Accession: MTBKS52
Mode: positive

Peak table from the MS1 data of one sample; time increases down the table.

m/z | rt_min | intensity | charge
575.411 | 17.22 | 1.8e1 | -
559.501 | 17.22 | 1.8e1 | -
419.321 | 17.23 | 3.4e1 | -
619.595 | 17.23 | 3.0e1 | -
597.624 | 17.23 | 2.1e1 | -
535.494 | 17.23 | 1.8e1 | -
626.687 | 17.23 | 1.4e1 | -
444.337 | 17.23 | 1.0e1 | -
645.615 | 17.23 | 2.9e1 | -
550.531 | 17.24 | 3.7e1 | -
644.592 | 17.24 | 3.3e1 | -
487.373 | 17.24 | 3.2e1 | -
637.653 | 17.25 | 3.5e1 | -
443.348 | 17.25 | 3.2e1 | -
575.534 | 17.25 | 2.8e1 | -
158.968 | 17.26 | 2.4e1 | -
509.464 | 17.26 | 1.4e1 | -
400.316 | 17.26 | 1.2e1 | -
602.572 | 17.27 | 3.4e1 | -
617.572 | 17.27 | 3.1e1 | -
391.303 | 17.27 | 2.2e1 | -
438.393 | 17.27 | 1.5e1 | -
706.709 | 17.28 | 3.2e1 | -
565.557 | 17.28 | 3.0e1 | -
656.613 | 17.28 | 2.5e1 | -
589.549 | 17.28 | 2.3e1 | -
217.102 | 17.28 | 1.9e1 | -
406.347 | 17.28 | 1.9e1 | -
516.444 | 17.28 | 1.2e1 | -
588.554 | 17.28 | 3.6e1 | -
633.618 | 17.28 | 3.6e1 | -
399.313 | 17.28 | 3.2e1 | -
877.741 | 17.28 | 1.3e1 | -
532.496 | 17.29 | 2.0e1 | -
753.690 | 17.29 | 8.1e0 | -
602.561 | 17.30 | 3.6e1 | -
534.501 | 17.30 | 2.3e1 | -
129.990 | 17.31 | 2.0e1 | -
158.963 | 17.31 | 1.8e1 | -
746.732 | 17.31 | 1.6e1 | -
136.025 | 17.31 | 1.3e1 | -
250.177 | 17.31 | 1.2e1 | -
684.628 | 17.32 | 2.2e1 | -
722.701 | 17.32 | 2.0e1 | -
723.722 | 17.32 | 1.7e1 | -
673.644 | 17.33 | 2.9e1 | -
702.688 | 17.33 | 1.9e1 | -
506.482 | 17.33 | 1.4e1 | -
541.547 | 17.33 | 1.3e1 | -
658.619 | 17.34 | 3.1e1 | -
522.503 | 17.34 | 2.9e1 | -
655.591 | 17.34 | 1.8e1 | -
751.512 | 17.34 | 1.4e1 | -
709.746 | 17.34 | 1.4e1 | -
794.722 | 17.34 | 1.1e1 | -
521.483 | 17.34 | 2.6e1 | -
536.529 | 17.34 | 2.6e1 | -
512.525 | 17.34 | 1.8e1 | -
570.464 | 17.34 | 1.8e1 | -
102.088 | 17.34 | 1.5e1 | -
157.083 | 17.34 | 7.1e0 | -
623.641 | 17.35 | 3.4e1 | -
265.967 | 17.35 | 2.9e1 | -
408.380 | 17.35 | 1.1e1 | -
751.736 | 17.35 | 1.0e1 | -
904.754 | 17.35 | 7.1e0 | -
788.785 | 17.35 | 6.6e0 | -
540.543 | 17.36 | 3.7e1 | -
659.615 | 17.36 | 3.5e1 | -
453.402 | 17.36 | 8.4e0 | -
676.665 | 17.37 | 3.7e1 | -
413.268 | 17.37 | 2.9e1 | -
339.351 | 17.37 | 2.8e1 | -
526.547 | 17.37 | 2.6e1 | -
598.618 | 17.37 | 2.1e1 | -
653.680 | 17.37 | 1.2e1 | -
105.959 | 17.37 | 1.1e1 | -
182.194 | 17.38 | 3.3e1 | -
645.608 | 17.38 | 3.1e1 | -
538.532 | 17.38 | 3.0e1 | -
657.610 | 17.38 | 2.7e1 | -
617.573 | 17.39 | 3.1e1 | -
661.644 | 17.39 | 3.0e1 | -
217.111 | 17.39 | 2.9e1 | -
599.544 | 17.39 | 2.0e1 | -
619.453 | 17.39 | 1.6e1 | -
527.443 | 17.39 | 1.4e1 | -
702.586 | 17.39 | 1.4e1 | -
616.575 | 17.39 | 3.6e1 | -
682.654 | 17.39 | 3.1e1 | -
546.501 | 17.39 | 2.4e1 | -
215.131 | 17.39 | 2.3e1 | -
362.934 | 17.39 | 9.7e0 | -
551.539 | 17.40 | 2.9e1 | -
712.667 | 17.40 | 1.8e1 | -
602.568 | 17.41 | 3.5e1 | -
656.616 | 17.41 | 2.4e1 | -
441.321 | 17.41 | 1.2e1 | -
560.516 | 17.42 | 2.6e1 | -
534.506 | 17.42 | 2.3e1 | -
627.561 | 17.42 | 2.3e1 | -
572.517 | 17.42 | 2.1e1 | -
541.549 | 17.42 | 2.0e1 | -
751.534 | 17.42 | 1.0e1 | -
273.173 | 17.43 | 3.7e1 | -
658.627 | 17.43 | 3.3e1 | -
257.138 | 17.43 | 8.1e0 | -
548.514 | 17.44 | 3.0e1 | -
589.544 | 17.44 | 2.9e1 | -
494.460 | 17.44 | 1.6e1 | -
190.904 | 17.44 | 8.1e0 | -
158.964 | 17.45 | 2.5e1 | -
703.662 | 17.45 | 2.4e1 | -
547.507 | 17.45 | 2.2e1 | -
669.606 | 17.45 | 2.0e1 | -
521.485 | 17.45 | 1.7e1 | -
681.630 | 17.45 | 1.3e1 | -
112.087 | 17.45 | 1.1e1 | -
614.557 | 17.45 | 3.1e1 | -
563.530 | 17.45 | 2.7e1 | -
699.658 | 17.45 | 1.3e1 | -
136.021 | 17.45 | 1.0e1 | -
562.535 | 17.46 | 3.3e1 | -
603.574 | 17.46 | 2.8e1 | -
643.585 | 17.47 | 2.3e1 | -
772.720 | 17.47 | 1.1e1 | -
692.678 | 17.48 | 3.3e1 | -
600.552 | 17.48 | 2.5e1 | -
574.525 | 17.48 | 2.5e1 | -
149.932 | 17.48 | 1.2e1 | -
718.706 | 17.49 | 2.7e1 | -
688.689 | 17.49 | 2.3e1 | -
215.125 | 17.49 | 1.8e1 | -
760.705 | 17.49 | 1.2e1 | -
564.557 | 17.50 | 3.7e1 | -
718.686 | 17.50 | 2.3e1 | -
591.565 | 17.50 | 3.3e1 | -
102.090 | 17.50 | 1.8e1 | -
558.525 | 17.50 | 1.7e1 | -
548.521 | 17.51 | 3.7e1 | -
631.586 | 17.51 | 3.4e1 | -
590.551 | 17.51 | 3.4e1 | -
704.669 | 17.51 | 2.9e1 | -
542.573 | 17.51 | 9.1e0 | -
588.552 | 17.52 | 3.1e1 | -
661.629 | 17.52 | 2.7e1 | -
577.557 | 17.52 | 2.6e1 | -
537.517 | 17.53 | 2.7e1 | -
730.694 | 17.53 | 2.1e1 | -
443.332 | 17.53 | 2.0e1 | -
764.759 | 17.53 | 1.2e1 | -
514.526 | 17.53 | 1.2e1 | -
538.531 | 17.54 | 3.1e1 | -
642.607 | 17.54 | 2.4e1 | -
635.629 | 17.55 | 3.2e1 | -
589.550 | 17.55 | 2.9e1 | -
583.612 | 17.55 | 1.8e1 | -
579.555 | 17.55 | 3.4e1 | -
647.630 | 17.55 | 3.4e1 | -
217.104 | 17.55 | 2.4e1 | -
507.472 | 17.55 | 1.6e1 | -
712.674 | 17.55 | 1.5e1 | -
519.475 | 17.55 | 1.1e1 | -
173.075 | 17.55 | 7.1e0 | -
621.617 | 17.56 | 3.3e1 | -
124.086 | 17.56 | 1.2e1 | -
773.737 | 17.56 | 1.0e1 | -
540.559 | 17.57 | 3.7e1 | -
595.611 | 17.57 | 3.5e1 | -
602.561 | 17.57 | 3.2e1 | -
631.606 | 17.57 | 2.8e1 | -
553.557 | 17.57 | 2.6e1 | -
129.990 | 17.57 | 2.0e1 | -
689.670 | 17.57 | 1.9e1 | -
112.092 | 17.57 | 1.6e1 | -
128.148 | 17.58 | 2.8e1 | -
760.725 | 17.58 | 1.6e1 | -
645.612 | 17.59 | 2.7e1 | -
721.771 | 17.59 | 1.4e1 | -
490.425 | 17.59 | 1.1e1 | -
590.568 | 17.60 | 3.6e1 | -
680.683 | 17.60 | 3.4e1 | -
556.599 | 17.60 | 1.5e1 | -
541.558 | 17.60 | 1.4e1 | -
783.715 | 17.60 | 1.1e1 | -
500.502 | 17.60 | 5.4e0 | -
413.271 | 17.61 | 2.3e1 | -
681.622 | 17.61 | 2.1e1 | -
547.493 | 17.61 | 1.9e1 | -
708.705 | 17.61 | 3.6e1 | -
565.556 | 17.61 | 2.9e1 | -
462.855 | 17.61 | 1.6e1 | -
605.916 | 17.61 | 1.6e1 | -
141.139 | 17.61 | 1.4e1 | -
494.482 | 17.61 | 1.3e1 | -
577.549 | 17.62 | 2.6e1 | -
530.850 | 17.62 | 2.1e1 | -
525.516 | 17.62 | 1.8e1 | -
870.798 | 17.62 | 1.6e1 | -
553.542 | 17.63 | 2.6e1 | -
